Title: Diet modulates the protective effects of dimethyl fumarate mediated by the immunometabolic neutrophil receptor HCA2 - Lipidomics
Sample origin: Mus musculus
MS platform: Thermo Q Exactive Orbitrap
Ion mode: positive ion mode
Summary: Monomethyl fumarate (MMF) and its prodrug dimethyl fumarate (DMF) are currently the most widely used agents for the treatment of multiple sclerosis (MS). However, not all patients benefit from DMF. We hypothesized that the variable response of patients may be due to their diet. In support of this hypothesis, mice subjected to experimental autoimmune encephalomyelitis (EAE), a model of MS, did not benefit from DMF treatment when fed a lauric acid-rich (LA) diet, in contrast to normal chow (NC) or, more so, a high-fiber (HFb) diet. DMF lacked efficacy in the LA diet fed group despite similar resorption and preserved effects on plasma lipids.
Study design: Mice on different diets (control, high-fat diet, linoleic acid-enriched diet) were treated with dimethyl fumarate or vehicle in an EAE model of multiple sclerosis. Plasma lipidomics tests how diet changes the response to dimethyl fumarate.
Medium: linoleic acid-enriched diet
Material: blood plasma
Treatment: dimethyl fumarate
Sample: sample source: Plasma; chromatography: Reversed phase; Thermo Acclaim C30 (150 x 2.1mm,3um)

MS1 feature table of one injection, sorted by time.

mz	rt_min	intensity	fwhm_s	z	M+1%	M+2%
572.367	3.22	8.4e6	11	1	49	-
782.162	3.22	8.3e6	20	-	-	-
1561.007	3.22	8.3e6	18	1	51	-
825.852	3.22	6.9e6	16	3	99	-
528.389	3.26	1.1e7	11	-	-	-
1073.725	3.26	3.9e6	13	-	-	-
762.825	3.30	2.8e6	15	-	-	-
1587.024	3.33	1.1e7	13	1	96	69
748.151	3.33	4.7e6	18	-	-	-
718.466	3.37	6.3e6	16	3	91	-
1081.650	3.37	3.5e6	11	-	-	-
1024.655	3.37	3.1e6	14	2	165	-
1133.667	3.37	2.0e6	9	-	-	-
485.260	3.39	1.2e7	18	1	32	-
480.305	3.39	1.0e7	13	-	-	-
487.349	3.39	5.7e6	11	-	-	-
733.141	3.39	5.3e6	16	3	94	-
1047.170	3.39	3.5e6	13	-	-	-
551.377	3.39	2.5e6	26	-	-	-
862.509	3.39	1.6e6	12	-	-	-
689.115	3.43	9.7e6	14	3	118	-
703.791	3.43	9.2e6	13	3	101	-
540.362	3.43	8.2e6	12	1	32	-
1069.712	3.43	7.5e6	12	1	72	-
980.630	3.43	6.0e6	14	2	122	-
1002.645	3.43	5.9e6	16	2	121	-
560.307	3.43	4.8e6	16	-	-	-
748.485	3.43	3.3e6	9	-	-	-
848.508	3.43	3.3e6	11	2	55	-
1031.695	3.43	2.8e6	12	-	-	-
902.085	3.43	1.6e6	8	-	-	-
659.764	3.47	1.3e7	14	3	108	-
936.603	3.47	1.2e7	21	2	107	-
958.617	3.47	8.7e6	14	2	112	-
1091.694	3.47	6.7e6	11	1	62	-
857.556	3.47	2.9e6	8	2	72	-
817.982	3.47	2.7e6	12	2	69	-
795.968	3.47	2.7e6	11	2	75	-
804.482	3.47	2.7e6	13	-	-	-
884.064	3.47	2.5e6	16	1	41	-
870.521	3.47	2.3e6	11	2	110	-
773.956	3.47	1.9e6	17	2	74	-
519.321	3.47	1.9e6	13	-	-	-
839.996	3.47	1.8e6	11	-	-	-
521.340	3.47	1.4e6	33	-	-	-
568.334	3.47	8.7e5	20	-	-	-
752.444	3.47	8.4e5	17	-	-	-
615.738	3.52	1.1e7	16	3	108	-
480.341	3.52	6.2e6	11	-	-	-
511.276	3.52	2.6e6	13	-	-	-
862.051	3.52	2.4e6	17	2	88	-
826.495	3.52	2.1e6	17	2	125	-
835.543	3.52	1.8e6	13	2	86	-
813.531	3.52	1.8e6	13	2	64	-
309.276	3.52	1.7e6	20	-	-	-
879.570	3.52	1.4e6	17	-	-	-
601.063	3.57	1.1e7	13	3	63	-
586.388	3.57	5.0e6	17	3	101	-
840.037	3.57	2.9e6	17	2	105	-
1137.517	3.57	2.2e6	17	1	70	-
782.469	3.57	1.9e6	16	2	79	-
1164.536	3.57	1.4e6	14	-	-	-
906.077	3.57	1.3e6	17	-	-	-
610.395	3.57	1.0e6	11	-	-	-
598.382	3.57	1.0e6	17	-	-	-
760.456	3.57	9.9e5	8	2	108	-
885.566	3.57	9.3e5	20	-	-	-
542.318	3.57	8.6e5	26	-	-	-
769.504	3.57	8.1e5	14	-	-	-
1238.721	3.57	7.9e5	14	-	-	-
1159.500	3.57	7.1e5	19	-	-	-
747.491	3.57	5.9e5	11	-	-	-
1194.696	3.57	5.5e5	17	-	-	-
1079.693	3.57	5.1e5	11	-	-	-
796.013	3.61	3.2e6	14	1	39	-
818.025	3.61	3.2e6	17	2	72	-
571.712	3.61	2.6e6	22	3	68	-
773.999	3.61	2.5e6	17	2	89	-
1097.522	3.61	1.5e6	8	-	-	-
445.266	3.61	1.3e6	14	-	-	-
492.341	3.61	1.3e6	14	-	-	-
632.166	3.61	1.1e6	28	-	-	-
1282.749	3.61	7.6e5	11	-	-	-
548.308	3.61	7.3e5	11	-	-	-
782.513	3.65	9.8e6	17	2	86	-
532.334	3.65	6.2e6	14	1	28	-
473.261	3.65	2.0e6	17	-	-	-
1125.517	3.65	1.9e6	11	1	67	-
751.987	3.65	1.2e6	22	2	77	-
1112.504	3.65	6.4e5	14	-	-	-
557.037	3.65	5.7e5	11	3	151	-
389.970	3.65	3.8e5	14	-	-	-
760.500	3.71	6.5e6	17	2	87	-
676.230	3.71	5.6e6	16	1	39	-
738.488	3.71	4.5e6	14	2	76	-
530.355	3.71	3.8e6	14	1	34	-
614.177	3.71	3.0e6	16	1	45	-
716.475	3.71	2.9e6	16	2	67	-
694.462	3.71	1.8e6	17	-	-	-
657.198	3.71	1.7e6	16	1	39	-
